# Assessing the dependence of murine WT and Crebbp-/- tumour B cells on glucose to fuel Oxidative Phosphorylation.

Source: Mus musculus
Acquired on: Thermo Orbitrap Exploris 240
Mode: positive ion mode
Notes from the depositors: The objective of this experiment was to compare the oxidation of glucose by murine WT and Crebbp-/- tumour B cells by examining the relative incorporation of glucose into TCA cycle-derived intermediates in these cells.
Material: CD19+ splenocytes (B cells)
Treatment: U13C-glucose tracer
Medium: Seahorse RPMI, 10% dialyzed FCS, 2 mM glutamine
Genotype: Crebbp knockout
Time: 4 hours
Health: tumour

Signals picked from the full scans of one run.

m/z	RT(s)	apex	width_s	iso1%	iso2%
100.076	5	5.5e6	4	-	-
100.076	8	5.7e6	6	-	-
104.071	10	2.2e6	7	-	-
100.076	12	5.0e6	5	-	-
100.076	13	5.1e6	5	-	-
161.107	14	2.3e6	6	-	-
112.087	14	1.2e6	4	-	-
214.091	17	1.2e6	7	-	-
161.107	19	2.3e6	4	-	-
234.077	20	3.2e6	6	-	-
104.071	20	2.3e6	10	-	-
100.076	21	5.4e6	7	-	-
85.076	21	1.4e6	4	-	-
112.087	21	1.2e6	9	-	-
214.091	21	1.2e6	10	-	-
234.077	23	3.3e6	4	-	-
175.123	23	1.3e6	63	-	-
202.078	24	1.3e6	17	-	-
234.077	27	3.2e6	7	-	-
161.107	30	2.2e6	7	-	-
214.091	34	1.3e6	11	-	-
104.071	35	2.4e6	17	-	-
100.076	36	5.2e6	7	-	-
161.107	36	2.3e6	14	-	-
214.091	45	1.4e6	8	-	-
104.071	47	2.5e6	12	-	-
161.107	55	2.3e6	11	-	-
112.087	59	1.2e6	41	-	-
234.077	61	3.4e6	17	-	-
100.076	62	5.6e6	19	-	-
104.071	62	2.5e6	8	-	-
85.076	64	1.9e6	5	-	-
103.087	64	1.5e6	4	-	-
161.107	67	2.3e6	6	-	-
214.091	67	1.8e6	22	-	-
104.071	69	2.8e6	12	-	-
214.091	70	2.6e6	5	9	-
161.107	70	2.3e6	6	-	-
194.085	70	1.8e6	9	-	-
836.544	71	8.3e6	7	53	26
766.560	71	3.5e6	5	46	-
788.544	71	3.5e6	8	48	29
812.545	71	2.5e6	7	49	-
840.576	72	1.8e6	6	51	17
876.560	72	1.7e6	6	52	-
808.513	72	1.5e6	8	59	-
84.286	74	3.1e6	4	-	-
774.544	74	2.6e6	14	57	-
175.123	74	1.4e6	24	-	-
654.332	75	2.5e7	9	39	7
638.337	75	1.4e7	10	35	9
748.528	75	9.2e6	15	49	-
768.555	75	6.3e6	18	-	-
792.555	75	4.6e6	17	53	-
750.545	75	4.6e6	15	51	-
740.523	75	4.5e6	15	45	-
790.538	75	4.0e6	14	50	-
637.306	75	2.9e6	9	35	8
621.311	75	2.8e6	11	41	9
724.528	75	2.2e6	16	43	-
754.576	75	2.2e6	17	41	14
742.540	75	2.1e6	15	45	-
780.590	75	2.0e6	18	47	-
794.569	75	2.0e6	15	-	-
81.395	75	1.5e6	4	-	-
72.704	75	1.3e6	8	-	-
764.523	76	6.5e6	13	53	-
100.076	76	5.1e6	4	-	-
548.301	76	4.8e6	14	34	8
766.539	76	4.2e6	14	50	-
833.589	76	4.1e6	12	-	-
752.560	76	3.9e6	15	42	-
776.560	76	3.5e6	15	44	-
814.612	76	2.2e6	14	28	-
830.570	76	2.0e6	15	58	-
716.523	76	1.9e6	17	52	-
89.843	76	1.7e6	14	-	-
726.545	76	1.6e6	15	-	-
796.585	76	1.3e6	15	65	-
808.586	77	3.5e7	15	50	-
806.570	77	2.1e7	15	52	-
834.602	77	7.3e6	15	57	-
384.772	77	3.1e6	11	-	-
744.556	77	2.8e6	16	-	-
820.621	77	2.5e6	15	-	-
804.554	77	1.7e6	14	38	-
90.067	77	1.3e6	15	-	-
818.606	78	7.6e6	15	52	-
792.591	78	6.8e6	15	51	-
780.555	78	5.0e6	13	42	-
836.617	78	4.3e6	15	59	-
822.638	78	2.3e6	15	46	-
256.850	78	2.2e6	14	59	-
797.626	78	2.0e6	16	25	27
778.576	78	1.8e6	17	-	-
87.064	78	1.4e6	13	-	-
782.570	79	6.2e7	15	48	-
784.586	79	4.6e7	16	51	-
810.602	79	2.7e7	16	50	-
794.607	79	1.3e7	15	47	29
756.554	79	7.5e6	15	47	-
813.612	79	5.5e6	15	-	-
770.607	79	4.1e6	16	54	-
86.952	79	3.0e6	15	-	-
87.176	79	2.3e6	15	-	-
84.397	79	2.0e6	13	-	-
531.274	79	2.0e6	14	37	-
719.579	79	1.6e6	17	-	-
772.587	79	1.3e6	23	52	-
760.585	80	1.1e8	17	46	12
758.570	80	9.5e7	15	44	-
732.554	80	4.3e7	15	42	-
786.602	80	3.8e7	18	48	-
734.571	80	1.8e7	18	37	16
763.596	80	1.3e7	18	38	-
768.590	80	9.3e6	16	44	-
737.580	80	8.8e6	17	-	-
744.591	80	8.1e6	16	42	-
832.586	80	7.0e6	13	-	-
706.539	80	6.6e6	16	42	16
84.510	80	5.2e6	8	4	-
100.076	80	4.9e6	6	-	-
742.637	80	4.9e6	19	53	-
84.286	80	4.7e6	13	-	-
769.559	80	3.2e6	16	-	-
391.284	80	3.0e6	15	27	-
84.621	80	2.4e6	17	8	-
81.395	80	2.2e6	13	-	-
422.348	80	2.1e6	13	-	-
709.549	80	2.1e6	15	47	-
87.400	80	1.9e6	16	-	-
704.524	80	1.6e6	15	59	-
718.540	80	1.6e6	19	-	-
385.274	80	1.4e6	11	27	-
745.559	80	1.3e6	17	-	-
730.539	81	4.2e6	15	51	-
773.626	81	2.2e6	16	23	-
821.626	81	1.3e6	15	-	-
747.575	81	1.3e6	13	-	-
812.615	81	4.0e6	17	-	-
390.322	81	2.3e6	11	26	-
788.613	82	4.6e6	19	48	-
738.584	82	3.2e6	17	-	-
811.669	82	2.3e6	19	49	10
765.602	82	1.5e6	15	-	-
355.285	82	1.2e6	13	29	-
432.238	83	6.4e7	13	26	4
415.212	83	5.2e7	15	28	4
746.607	83	2.3e7	19	45	-
714.605	83	1.8e7	18	43	-
703.575	83	1.1e7	16	46	-
713.609	83	4.4e6	18	-	-
718.575	83	4.2e6	17	-	-
202.078	83	3.8e6	24	-	-
772.623	83	3.5e6	19	-	-
746.571	83	3.2e6	15	-	-
688.581	83	2.2e6	17	17	-
838.633	83	1.8e6	21	-	-
281.138	84	2.0e6	14	18	-
243.183	84	1.5e6	12	-	-
716.612	87	2.1e6	18	19	-
686.574	88	2.1e7	17	41	-
685.578	88	5.0e6	17	-	-
813.685	88	1.9e6	20	-	-
524.371	89	3.4e7	11	28	5
400.342	91	8.2e6	10	26	4
522.356	91	3.0e6	10	30	-
510.356	91	2.4e6	10	26	7
476.307	91	1.6e6	7	20	-
520.332	91	1.2e6	7	26	-
496.340	92	4.4e7	10	27	4
432.280	92	2.0e6	7	23	-
372.311	92	1.7e6	7	23	-
388.254	92	2.2e6	5	18	-
161.107	92	1.9e6	10	-	-
482.361	92	1.5e6	9	29	-
343.296	93	3.1e6	5	22	-
344.228	93	3.0e6	5	14	-
300.202	94	3.9e6	4	-	-
239.139	94	2.7e6	5	12	-
185.128	94	1.5e6	11	13	-
283.175	94	1.4e6	4	-	-
114.091	95	3.3e6	6	-	-
239.149	95	2.0e6	4	-	-
185.097	96	3.5e6	7	11	-
194.085	97	2.9e6	5	-	-
112.087	97	2.0e6	6	-	-
190.107	97	1.3e6	5	14	-
171.113	98	1.4e7	15	9	-
234.077	99	8.8e6	5	-	-
213.098	100	9.7e6	21	3	5
194.085	100	3.5e6	4	8	4
194.118	100	2.9e6	18	-	-
190.107	100	1.4e6	9	13	-
104.071	101	8.3e6	23	5	-
114.091	101	2.9e6	10	-	-
369.352	102	3.0e6	14	30	6
112.087	103	2.4e6	20	-	-
95.061	103	1.5e6	21	-	-
212.095	104	1.3e8	21	-	-
